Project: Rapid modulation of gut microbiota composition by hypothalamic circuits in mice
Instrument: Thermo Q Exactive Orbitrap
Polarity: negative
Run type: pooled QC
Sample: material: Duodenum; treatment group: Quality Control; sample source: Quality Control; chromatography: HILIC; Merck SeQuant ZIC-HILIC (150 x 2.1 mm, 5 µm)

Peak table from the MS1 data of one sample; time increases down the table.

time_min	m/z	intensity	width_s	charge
9.12	316.1879	3.5e5	16	-
9.12	480.3057	2.6e5	16	-
9.12	288.9750	2.5e5	16	-
9.12	386.1333	1.4e5	10	-
9.12	411.1474	8.2e4	19	-
9.12	494.2382	7.9e4	10	-
9.12	328.1881	7.1e4	26	-
9.12	190.0188	6.0e4	23	-
9.12	202.9525	5.4e4	13	-
9.12	320.1384	5.3e4	13	-
9.18	210.9322	7.8e5	10	-
9.18	181.0727	6.7e5	16	-
9.18	221.9033	5.6e5	16	-
9.18	275.0536	5.0e5	16	-
9.18	154.0588	4.2e5	13	-
9.18	272.1612	3.9e5	26	-
9.18	484.2770	3.7e5	10	-
9.18	302.1722	3.4e5	13	-
9.18	162.8329	2.4e5	42	-
9.18	338.1488	2.4e5	13	-
9.18	132.9556	1.8e5	13	-
9.18	310.1353	1.5e5	26	-
9.18	80.9949	1.1e5	23	-
9.18	500.2719	1.0e5	78	-
9.18	185.0939	5.2e4	78	-
9.23	125.9476	7.0e5	13	-
9.23	91.9673	3.4e5	10	-
9.23	309.1127	2.9e5	13	-
9.23	92.9287	2.5e5	26	-
9.23	284.1614	1.1e5	29	-
9.23	84.9766	9.6e4	23	-
9.23	134.8959	8.7e4	39	-
9.28	94.9259	1.5e5	29	-
9.28	153.8697	1.1e5	16	-
9.28	80.9944	9.6e4	32	-
9.28	80.9555	8.9e4	26	-
9.28	164.0131	8.5e4	19	-
9.28	173.0576	5.0e4	71	-
9.34	207.8372	7.1e5	23	-
9.34	215.0249	7.0e5	16	-
9.34	205.8403	6.8e5	23	-
9.34	258.8185	4.8e5	16	-
9.34	256.8220	4.3e5	26	-
9.34	219.8457	3.9e5	26	-
9.34	253.8269	3.8e5	26	-
9.34	317.0646	3.1e5	16	-
9.34	261.8128	3.1e5	23	-
9.34	221.8429	2.4e5	36	-
9.34	125.8742	2.2e5	32	-
9.34	200.8061	2.2e5	29	-
9.34	200.9554	2.0e5	42	-
9.34	209.8345	1.7e5	23	-
9.34	127.8711	1.3e5	36	-
9.34	260.8160	1.2e5	23	-
9.34	117.0185	8.2e4	19	-
9.39	352.1647	8.0e5	13	-
9.39	302.1721	4.3e5	10	1
9.39	165.8375	4.1e5	32	-
9.39	136.8644	3.3e5	77	-
9.39	90.9809	3.2e5	29	-
9.39	354.1616	3.0e5	13	-
9.39	338.1491	2.6e5	10	-
9.39	91.0110	2.3e5	29	-
9.39	223.9005	1.6e5	32	-
9.39	355.1990	1.5e5	23	-
9.39	453.2122	1.3e5	10	-
9.39	399.2252	1.2e5	10	-
9.39	168.9821	1.0e5	39	-
9.39	183.0052	7.0e4	26	-
9.45	134.8663	5.6e5	77	-
9.45	82.9545	5.0e5	16	-
9.45	165.0349	4.9e5	10	-
9.45	86.0001	4.9e5	86	-
9.45	272.0620	3.9e5	13	-
9.45	432.1922	3.5e5	10	-
9.45	91.0272	2.7e5	29	-
9.45	160.8504	2.7e5	23	-
9.45	223.0860	2.4e5	16	-
9.45	66.0097	1.7e5	112	-
9.45	160.8525	1.3e5	32	-
9.45	180.9006	1.3e5	48	-
9.45	225.0831	9.9e4	13	-
9.45	134.0009	8.8e4	55	-
9.50	409.1861	5.0e5	16	-
9.50	411.1475	4.1e5	13	-
9.50	160.8375	3.7e5	39	-
9.50	375.1708	3.4e5	10	-
9.50	299.0984	3.1e5	16	-
9.50	411.1831	1.8e5	13	-
9.56	289.0694	7.6e5	26	-
9.56	154.9998	3.6e5	39	-
9.56	291.0664	3.2e5	16	-
9.56	454.2667	2.2e5	16	-
9.56	146.0834	2.0e5	10	-
9.56	133.0101	2.0e5	36	-
9.56	458.2621	1.4e5	23	-
9.56	494.2380	1.1e5	16	-
9.56	316.0885	1.1e5	23	-
9.56	138.9719	1.1e5	39	-
9.56	229.0044	8.8e4	20	-
9.56	361.0913	8.1e4	29	-
9.56	245.9473	7.9e4	74	-
9.56	190.0552	7.9e4	39	-
9.56	96.9705	7.7e4	87	-
9.56	143.8662	7.5e4	26	-
9.56	177.9139	7.0e4	58	-
9.56	137.0369	5.5e4	26	-
9.56	222.9034	4.8e4	39	-
9.61	293.1142	7.1e5	16	-
9.61	128.9343	6.6e5	83	-
9.61	385.2094	5.7e5	16	-
9.61	254.0154	5.4e5	26	-
9.61	237.0377	5.3e5	10	-
9.61	68.9958	4.9e5	29	-
9.61	130.9585	4.6e5	26	-
9.61	210.9323	4.5e5	13	-
9.61	316.1515	4.1e5	16	-
9.61	172.9588	3.4e5	13	-
9.61	84.9517	3.1e5	42	-
9.61	248.9219	2.4e5	26	-
9.61	170.8719	2.3e5	23	-
9.61	169.0516	2.3e5	83	-
9.61	414.2360	1.8e5	13	-
9.61	83.0255	1.7e5	55	-
9.61	320.1287	1.7e5	19	-
9.61	182.9978	1.6e5	58	-
9.61	73.0296	1.6e5	86	-
9.61	235.9539	1.5e5	13	-
9.61	172.8688	1.5e5	32	-
9.61	460.2218	1.5e5	19	-
9.61	344.1833	1.4e5	16	-
9.61	145.0518	1.3e5	90	-
9.61	103.0048	1.3e5	77	-
9.61	480.2237	8.3e4	20	-
9.61	63.9925	7.8e4	71	-
9.61	161.0103	7.5e4	113	-
9.61	486.2567	6.7e4	16	-
9.61	174.0135	6.2e4	67	-
9.66	231.1353	8.1e5	19	1
9.66	403.2203	3.4e5	10	-
9.66	642.3473	2.8e5	13	-
9.66	459.2457	2.4e5	32	-
9.66	444.2465	2.3e5	26	-
9.66	439.1968	2.2e5	10	-
9.66	135.9722	1.6e5	80	-
9.66	91.9909	9.9e4	45	-
9.66	126.0210	9.2e4	32	-
9.66	114.0209	6.1e4	74	-
9.66	118.9053	5.4e4	61	-
9.66	138.8614	5.2e4	113	-
9.66	181.0376	4.8e4	23	-
9.66	189.9325	4.6e4	45	-
9.66	136.0351	4.4e4	29	-
9.72	150.0241	5.4e5	13	-
9.72	357.2144	3.9e5	13	-
9.72	294.1228	2.4e5	13	-
9.72	488.2726	2.1e5	13	-
9.72	314.1722	1.8e5	16	-
9.72	182.9811	1.5e5	70	-
9.72	228.9827	9.6e4	70	-
9.72	160.8978	8.5e4	52	-
9.72	429.2353	8.2e4	13	-
9.72	155.0474	5.3e4	26	-
9.72	73.9707	4.4e4	80	-
9.77	219.0814	6.1e5	19	-
9.77	253.0961	3.7e5	13	-
9.77	191.8560	3.7e5	39	-
9.77	545.2929	3.6e5	13	-
9.77	159.8798	3.1e5	39	-
9.77	470.2618	2.8e5	13	-
9.77	359.1937	2.2e5	45	-
9.77	185.8665	2.2e5	39	-
9.77	395.1700	1.9e5	19	-
9.77	80.9655	1.8e5	13	-
9.77	280.1148	1.6e5	13	-
9.77	512.2688	1.6e5	29	-
9.77	456.2464	1.5e5	13	-
9.77	277.0511	8.4e4	26	-
9.77	194.1041	7.3e4	51	-
9.77	149.9924	5.4e4	41	-
9.77	144.9930	5.4e4	64	-
9.77	144.0466	5.0e4	42	-
9.77	84.9437	4.7e4	61	-
9.82	82.9546	7.9e5	16	-
9.82	259.1298	7.6e5	16	1
9.82	278.1145	7.0e5	13	-
9.82	135.0325	5.8e5	84	-
9.82	330.1671	4.4e5	32	1
9.82	292.1302	3.2e5	10	-
9.82	585.2892	2.5e5	10	-
9.82	324.1333	2.2e5	35	-
9.82	341.1834	2.1e5	22	-
9.82	445.2301	1.9e5	16	-
9.82	387.1888	1.7e5	16	-
9.82	399.1446	1.2e5	13	-
9.82	96.0099	1.2e5	52	-
9.82	529.2975	9.2e4	19	-
9.82	326.1306	8.9e4	26	-
9.82	368.1598	8.8e4	16	-
9.82	238.0208	7.8e4	39	-
